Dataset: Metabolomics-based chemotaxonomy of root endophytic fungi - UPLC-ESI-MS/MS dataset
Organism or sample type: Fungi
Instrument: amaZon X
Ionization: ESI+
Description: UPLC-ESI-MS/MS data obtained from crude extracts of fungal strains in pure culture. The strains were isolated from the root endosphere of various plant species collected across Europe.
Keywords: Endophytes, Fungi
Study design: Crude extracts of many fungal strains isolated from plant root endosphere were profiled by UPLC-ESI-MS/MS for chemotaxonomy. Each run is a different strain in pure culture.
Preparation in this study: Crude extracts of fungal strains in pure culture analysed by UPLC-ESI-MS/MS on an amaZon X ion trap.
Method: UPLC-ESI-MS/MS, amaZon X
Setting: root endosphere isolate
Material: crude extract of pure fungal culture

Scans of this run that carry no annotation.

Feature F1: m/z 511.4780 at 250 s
MZ,Abund
179.1125,0.057
183.8756,0.026
224.0530,0.025
240.0678,1.000
241.0819,0.062
261.0930,0.039
266.9922,0.039
270.8181,0.025
294.0844,0.028
317.0478,0.026
326.1165,0.032
335.9596,0.063
349.1465,0.024
361.1867,0.031
370.9594,0.021
412.0843,0.023
434.1155,0.022
436.0649,0.061
438.0841,0.032
449.1257,0.033
450.1156,0.033
451.9904,0.029
467.1694,0.184
468.2319,0.075
476.0532,0.082
478.1010,0.075
479.9467,0.028
484.8972,0.051
492.2610,0.058
493.1457,0.078
493.3517,0.034
494.9906,0.048
509.2724,0.025

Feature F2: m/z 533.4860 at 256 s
MZ,Abund
171.0409,0.180
172.0540,0.177
175.0218,0.110
177.0317,0.796
188.9202,0.272
195.1792,0.166
207.0686,0.150
215.0228,0.528
220.0270,0.088
221.0494,0.340
233.1166,0.111
239.0426,0.495
250.9476,0.220
259.1129,0.197
265.0223,0.183
269.1468,0.155
277.2155,0.120
278.0540,0.087
283.0883,0.709
284.1157,0.162
295.2033,0.293
321.1156,0.096
339.1089,0.641
357.2201,0.131
371.0836,0.090
383.1805,0.414
384.1576,0.122
427.2419,0.232
445.2310,0.976
486.0361,0.087
489.2115,1.000
489.3648,0.109
497.2094,0.093
499.1782,0.121
515.2563,0.227
515.9025,0.095

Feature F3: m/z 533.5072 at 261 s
MZ,Abund
163.0498,0.238
171.0730,0.156
177.0744,0.688
188.8104,0.185
189.0339,0.874
202.9592,0.345
206.9966,0.227
215.0176,0.195
221.0933,0.453
239.0845,0.436
251.0504,0.539
265.1213,0.254
276.9286,0.239
283.2299,0.275
295.2065,0.443
296.0810,0.151
327.2111,0.221
339.1841,0.303
383.1067,0.302
406.0219,0.171
426.3033,0.156
427.1368,0.242
445.1535,0.676
445.3457,0.417
446.2408,0.356
470.0529,0.222
471.1509,0.279
489.1816,1.000
490.2250,0.269
499.1482,0.157
501.2188,0.348
509.7102,0.147
514.0281,0.187
515.0945,0.338
515.3326,0.184
515.9901,0.186

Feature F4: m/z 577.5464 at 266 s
MZ,Abund
174.8971,0.073
177.0786,0.667
178.0309,0.177
178.9906,0.103
189.0309,0.077
195.1717,0.236
215.0451,0.246
221.0764,0.186
239.0764,0.430
249.0222,0.106
251.0704,0.118
283.1161,0.452
284.2091,0.078
313.1548,0.111
327.1695,0.174
339.1604,0.614
347.0220,0.168
371.1447,0.081
383.3080,0.345
415.1464,0.129
427.1619,0.273
446.2731,0.101
472.2605,0.076
482.0537,0.085
489.2491,0.263
490.2222,0.155
498.3528,0.076
504.2013,0.090
523.4178,0.076
533.2266,1.000
534.1122,0.316
539.8074,0.234
558.1058,0.146
559.2311,0.323
560.0567,0.079
568.2092,0.085

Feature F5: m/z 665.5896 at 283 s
MZ,Abund
215.1212,0.957
216.0503,0.298
220.9009,0.218
239.0919,0.321
251.1423,0.246
259.0388,0.323
283.1277,0.542
293.1156,0.193
295.2043,0.304
327.1619,0.338
383.1695,0.627
385.2867,0.216
401.1279,0.605
427.1726,0.400
471.1992,0.370
489.2040,0.279
515.1725,0.476
532.9977,0.257
551.2891,0.314
552.2669,0.658
559.3580,0.369
577.1382,1.000
577.3622,0.281
579.9559,0.221
603.0874,0.195
604.2794,0.333
607.2900,0.393
608.3142,0.913
620.8644,0.383
621.2590,0.425
622.2525,0.191
629.4406,0.276
646.0964,0.699
648.2504,0.395
649.1782,0.260
654.7609,0.194

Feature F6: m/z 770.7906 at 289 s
MZ,Abund
283.1339,0.032
327.2131,0.022
471.2665,0.021
603.2198,0.022
665.3710,0.026
709.3104,0.026
753.3316,1.000
753.5706,0.101
754.3335,0.222

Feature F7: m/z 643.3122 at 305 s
MZ,Abund
304.8674,0.113
330.0530,0.117
356.9594,0.189
363.8458,0.121
372.9323,0.101
395.1976,0.130
397.0588,0.140
405.1761,0.107
410.8344,0.119
411.3296,0.112
435.2478,0.112
461.8190,0.126
464.1909,0.167
494.2564,0.165
498.9594,0.205
537.2119,0.140
544.7419,0.123
554.3666,0.121
567.7719,0.273
579.1335,0.247
580.0176,0.205
580.9979,0.237
581.1866,0.389
583.0501,0.127
588.4928,0.100
596.2375,0.117
596.9291,0.115
599.2243,0.477
606.0056,0.509
611.0849,0.231
624.0677,0.585
624.8852,0.248
625.2753,0.190
625.9433,1.000
627.0632,0.205
641.2205,0.133

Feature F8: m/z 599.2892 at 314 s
MZ,Abund
283.0532,0.108
327.3368,0.140
357.0172,0.154
400.8675,0.102
401.1819,0.116
402.2085,0.134
405.1780,0.099
408.1159,0.120
441.0530,0.110
463.9117,0.132
509.0544,0.139
525.8188,0.120
535.8368,0.114
538.0493,0.125
539.5909,0.099
541.6781,0.100
551.7035,0.112
552.9498,0.195
553.4886,0.153
555.2888,0.111
556.2104,0.166
557.3348,0.105
564.0727,0.183
565.4304,0.102
569.1780,0.112
580.0377,0.370
581.0463,0.212
581.2732,0.117
582.1946,0.119
583.0271,0.164
583.2032,0.219
589.3967,0.102
589.8040,0.201
590.2419,0.141
592.8347,0.136
599.2877,1.000

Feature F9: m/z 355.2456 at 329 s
MZ,Abund
319.0533,1.000
320.0409,0.199
337.0552,0.694
338.0774,0.162

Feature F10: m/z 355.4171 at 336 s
MZ,Abund
163.0327,0.104
278.9606,0.022
295.0971,0.023
297.0089,0.102
313.0834,0.128
319.0742,0.122
320.1164,0.028
336.0424,0.024
337.0582,1.000
337.7269,0.027
338.0468,0.167

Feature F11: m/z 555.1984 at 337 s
MZ,Abund
255.9781,0.159
275.3341,0.159
282.2407,0.226
285.1056,0.162
299.0678,0.339
320.1474,0.182
334.0534,0.154
340.1467,0.157
346.2635,0.201
353.1469,0.276
393.0258,0.172
395.0050,0.207
398.0662,0.164
420.9755,0.406
422.0003,0.179
438.9298,0.260
456.9907,0.219
476.0068,0.224
491.2643,0.181
494.1512,0.256
494.9611,0.186
508.9673,0.305
511.1805,0.606
517.8656,0.369
518.2040,0.337
521.8658,0.285
522.1138,0.159
525.0535,0.274
535.9946,0.463
536.2335,0.340
536.7642,0.182
537.1636,1.000
538.0854,0.671
539.1021,0.544
546.3525,0.225
547.2498,0.293

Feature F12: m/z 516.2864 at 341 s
MZ,Abund
454.2370,0.048
455.1997,0.033
470.2667,0.045
472.2441,1.000
473.2797,0.281
474.2230,0.103
497.1113,0.020
498.2281,0.141
499.2205,0.037
